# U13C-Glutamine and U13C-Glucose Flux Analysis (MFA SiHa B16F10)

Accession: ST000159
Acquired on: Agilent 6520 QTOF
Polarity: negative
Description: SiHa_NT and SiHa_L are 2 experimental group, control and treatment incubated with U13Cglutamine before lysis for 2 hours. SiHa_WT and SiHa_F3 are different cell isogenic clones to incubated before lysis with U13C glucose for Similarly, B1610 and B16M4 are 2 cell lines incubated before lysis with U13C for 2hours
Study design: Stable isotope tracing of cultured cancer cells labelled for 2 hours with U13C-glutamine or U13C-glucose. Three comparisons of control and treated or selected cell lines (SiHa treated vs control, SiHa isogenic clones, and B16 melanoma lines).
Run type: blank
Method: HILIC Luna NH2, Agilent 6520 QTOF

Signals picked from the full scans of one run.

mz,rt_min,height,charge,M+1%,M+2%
407.157,29.26,9.8e2,-,-,-
407.260,29.29,8.4e2,-,-,-
407.265,29.31,9.6e2,-,-,-
330.986,29.32,7.9e2,-,-,-
241.217,29.34,1.5e3,-,-,-
264.005,29.34,1.2e3,-,-,-
186.973,29.36,1.5e3,-,-,-
312.905,29.36,9.4e2,-,-,-
120.038,29.37,1.2e3,-,-,-
265.003,29.37,1.1e3,-,-,-
287.912,29.37,1.1e3,-,-,-
430.972,29.37,9.6e2,-,-,-
691.968,29.37,8.1e2,-,-,-
263.107,29.39,1.0e3,-,-,-
276.103,29.39,7.6e2,-,-,-
277.122,29.41,9.4e2,-,-,-
152.930,29.41,8.3e2,-,-,-
958.972,29.42,7.5e2,-,-,-
194.905,29.46,1.7e3,-,-,-
199.170,29.46,1.2e3,-,-,-
473.282,29.46,7.6e2,-,-,-
380.970,29.47,7.8e2,-,-,-
312.901,29.51,1.0e3,-,-,-
432.265,29.51,8.8e2,-,-,-
361.191,29.51,7.9e2,-,-,-
443.126,29.51,7.6e2,-,-,-
261.130,29.52,8.5e2,-,-,-
264.007,29.54,1.4e3,-,-,-
533.809,29.54,9.2e2,-,-,-
413.821,29.56,9.6e2,-,-,-
490.797,29.56,8.8e2,2,57,-
434.970,29.57,1.1e3,-,-,-
435.084,29.57,8.3e2,-,-,-
209.070,29.57,7.9e2,-,-,-
326.033,29.59,7.6e2,-,-,-
249.030,29.61,1.5e3,-,-,-
552.821,29.61,1.2e3,-,-,-
287.914,29.61,9.5e2,-,-,-
413.866,29.61,8.5e2,-,-,-
443.133,29.64,9.3e2,-,-,-
171.138,29.64,9.3e2,-,-,-
259.924,29.64,8.3e2,-,-,-
209.934,29.64,8.1e2,-,-,-
134.974,29.66,8.1e2,-,-,-
518.843,29.67,9.5e2,-,-,-
353.856,29.67,7.5e2,-,-,-
291.100,29.69,1.3e3,-,-,-
404.233,29.69,8.6e2,-,-,-
330.991,29.69,7.6e2,-,-,-
407.267,29.71,8.0e2,-,-,-
318.889,29.72,1.1e3,-,-,-
150.935,29.72,9.9e2,-,-,-
279.164,29.74,7.9e2,-,-,-
600.232,29.74,7.6e2,-,-,-
432.261,29.77,9.4e2,-,-,-
404.223,29.77,7.4e2,-,-,-
186.971,29.79,1.1e3,-,-,-
691.974,29.79,8.8e2,-,-,-
199.171,29.81,7.5e2,-,-,-
361.192,29.82,9.4e2,-,-,-
311.901,29.82,8.0e2,-,-,-
212.077,29.84,7.4e2,-,-,-
465.151,29.86,1.6e3,-,-,-
175.162,29.87,7.5e2,-,-,-
473.289,29.89,8.2e2,-,-,-
435.081,29.91,9.5e2,-,-,-
350.110,29.91,8.3e2,-,-,-
415.870,29.92,8.1e2,-,-,-
263.107,29.92,7.7e2,-,-,-
461.285,29.94,9.9e2,-,-,-
533.811,29.96,1.0e3,-,-,-
440.872,29.96,9.1e2,-,-,-
377.184,29.96,8.0e2,-,-,-
272.102,29.96,8.0e2,-,-,-
327.027,29.96,7.9e2,-,-,-
253.020,29.97,1.6e3,-,-,-
393.289,29.97,9.1e2,-,-,-
202.053,29.97,8.5e2,-,-,-
325.028,29.99,1.4e3,-,-,-
578.812,29.99,8.7e2,-,-,-
196.905,29.99,8.4e2,-,-,-
312.902,30.01,1.1e3,-,-,-
263.104,30.01,1.0e3,-,-,-
457.831,30.02,1.4e3,-,-,-
290.061,30.02,7.9e2,-,-,-
361.186,30.04,1.1e3,-,-,-
458.830,30.04,1.0e3,-,-,-
413.875,30.04,1.0e3,-,-,-
447.268,30.04,8.0e2,-,-,-
261.129,30.06,7.6e2,-,-,-
829.285,30.07,1.4e3,1,63,-
430.834,30.07,1.0e3,-,-,-
199.170,30.07,1.0e3,-,-,-
353.139,30.07,7.8e2,-,-,-
494.952,30.07,7.7e2,-,-,-
318.149,30.09,1.5e3,-,-,-
291.097,30.09,1.3e3,-,-,-
880.027,30.11,1.4e3,-,-,-
171.139,30.11,9.5e2,-,-,-
465.148,30.12,1.5e3,-,-,-
